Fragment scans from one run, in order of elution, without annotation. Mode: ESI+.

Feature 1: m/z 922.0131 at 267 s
peak;Ion m/z;Int.
1;171.1112;5
2;336.1491;6
3;381.0913;6
4;462.2847;9
5;516.1944;6
6;524.2465;5
7;554.2374;7
8;560.2619;15
9;561.2543;7
10;616.3350;6
11;770.8029;6
12;918.0896;5
13;922.0148;100

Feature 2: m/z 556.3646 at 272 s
peak;Ion m/z;Int.
1;109.1044;9
2;122.0290;18
3;148.0057;17
4;170.0957;10
5;171.1199;10
6;175.1421;11
7;187.1510;15
8;199.1457;11
9;253.1995;18
10;254.2085;9
11;271.2130;10
12;273.2137;8
13;281.2252;13
14;381.3193;24
15;382.3112;22
16;502.2559;11
17;520.2142;10
18;520.3098;11
19;520.3510;10
20;521.3631;10
21;536.2437;11
22;554.2407;100

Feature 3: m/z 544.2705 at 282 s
peak;Ion m/z;Int.
1;126.0242;1
2;145.0997;1
3;180.0668;1
4;184.1348;1
5;201.1667;1
6;223.1419;1
7;241.9853;1
8;251.1475;1
9;253.2061;2
10;281.1727;1
11;328.1259;1
12;331.2145;1
13;336.2848;1
14;393.3199;1
15;412.1306;1
16;428.3798;1
17;464.2947;1
18;491.3170;1
19;526.2690;3
20;529.2620;1
21;542.2296;4
22;544.2667;100

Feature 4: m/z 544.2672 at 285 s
peak;Ion m/z;Int.
1;95.0766;3
2;114.0636;5
3;187.1524;3
4;195.1167;3
5;213.1588;3
6;217.1481;3
7;241.9967;3
8;268.1791;2
9;271.2095;3
10;273.2205;4
11;316.1863;2
12;321.2599;2
13;358.2164;2
14;383.2414;2
15;526.1525;3
16;526.2495;5
17;526.2809;3
18;538.2229;2
19;542.0870;2
20;542.1592;3
21;542.2449;31
22;544.2670;100

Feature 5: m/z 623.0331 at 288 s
peak;Ion m/z;Int.
1;125.9924;5
2;204.9784;7
3;269.9369;7
4;289.9460;8
5;291.9440;5
6;331.9554;16
7;333.9525;6
8;351.9572;13
9;352.9450;5
10;393.9713;23
11;395.9647;6
12;413.9770;15
13;415.9747;18
14;455.9887;19
15;457.9835;8
16;475.9962;26
17;477.9896;39
18;540.0072;100
19;541.0135;14
20;558.0173;35
21;559.0174;9
22;623.0330;87

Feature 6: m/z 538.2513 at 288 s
peak;Ion m/z;Int.
1;112.1177;4
2;114.0616;7
3;147.0918;5
4;148.0037;19
5;185.1303;5
6;267.1903;4
7;395.2643;7
8;412.2685;6
9;413.2672;11
10;414.2780;4
11;464.2635;5
12;484.2126;9
13;484.2531;5
14;502.1903;9
15;502.2232;10
16;502.2548;8
17;503.2240;7
18;520.2337;29
19;521.2189;6
20;522.2399;5
21;536.2131;4
22;538.2498;100

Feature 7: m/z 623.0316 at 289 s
peak;Ion m/z;Int.
1;269.9345;9
2;287.9493;4
3;289.9429;8
4;290.9283;5
5;329.9561;5
6;331.9559;14
7;333.9528;4
8;351.9603;10
9;353.9571;6
10;393.9698;24
11;413.9799;16
12;415.9698;16
13;455.9883;22
14;457.9847;10
15;475.9960;27
16;477.9908;39
17;478.9833;7
18;540.0065;100
19;541.0150;12
20;558.0158;32
21;559.0159;5
22;623.0342;94

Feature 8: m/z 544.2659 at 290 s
peak;Ion m/z;Int.
1;109.0950;3
2;153.0660;3
3;170.0801;3
4;197.1339;3
5;198.0814;3
6;199.1720;3
7;202.0830;4
8;214.1813;3
9;304.9706;3
10;524.2222;3
11;526.2493;6
12;542.2672;4
13;542.3806;3
14;544.2672;100

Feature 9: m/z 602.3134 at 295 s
peak;Ion m/z;Int.
1;184.0176;3
2;187.0686;3
3;189.1639;3
4;219.1812;3
5;227.0982;4
6;256.0686;3
7;486.2832;3
8;503.8720;3
9;505.2809;3
10;520.2665;3
11;538.2551;3
12;544.2712;3
13;546.2442;4
14;558.0148;4
15;565.2701;3
16;566.2625;4
17;597.2684;3
18;599.2894;3
19;600.2649;6
20;600.2928;9
21;602.3068;100

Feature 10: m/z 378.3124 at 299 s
peak;Ion m/z;Int.
1;98.9780;5
2;99.9842;6
3;132.0655;5
4;133.0837;7
5;133.9797;5
6;135.0921;9
7;168.9658;5
8;287.9345;5
9;305.2971;100
10;306.3048;20
11;315.2774;5
12;317.1541;7
13;332.3004;38
14;333.3078;14
15;334.3166;25
16;335.3221;7
17;378.3105;37

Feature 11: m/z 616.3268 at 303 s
peak;Ion m/z;Int.
1;140.0729;4
2;199.1464;3
3;227.1351;3
4;534.8177;3
5;546.2987;3
6;555.2017;3
7;556.2000;3
8;560.2455;4
9;610.2870;3
10;613.3013;3
11;614.3003;14
12;616.3203;100

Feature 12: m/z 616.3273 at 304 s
peak;Ion m/z;Int.
1;148.0844;7
2;156.9972;5
3;176.0881;6
4;219.1693;8
5;247.0320;6
6;255.0335;6
7;372.1737;6
8;493.3372;5
9;540.0086;5
10;542.3278;7
11;559.2817;7
12;560.2562;10
13;614.3047;20
14;616.3303;100

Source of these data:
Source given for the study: animalia
MS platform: maXis
Preparation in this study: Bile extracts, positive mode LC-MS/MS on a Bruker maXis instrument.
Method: positive mode LC-MS/MS, maXis
Material: bile
Project: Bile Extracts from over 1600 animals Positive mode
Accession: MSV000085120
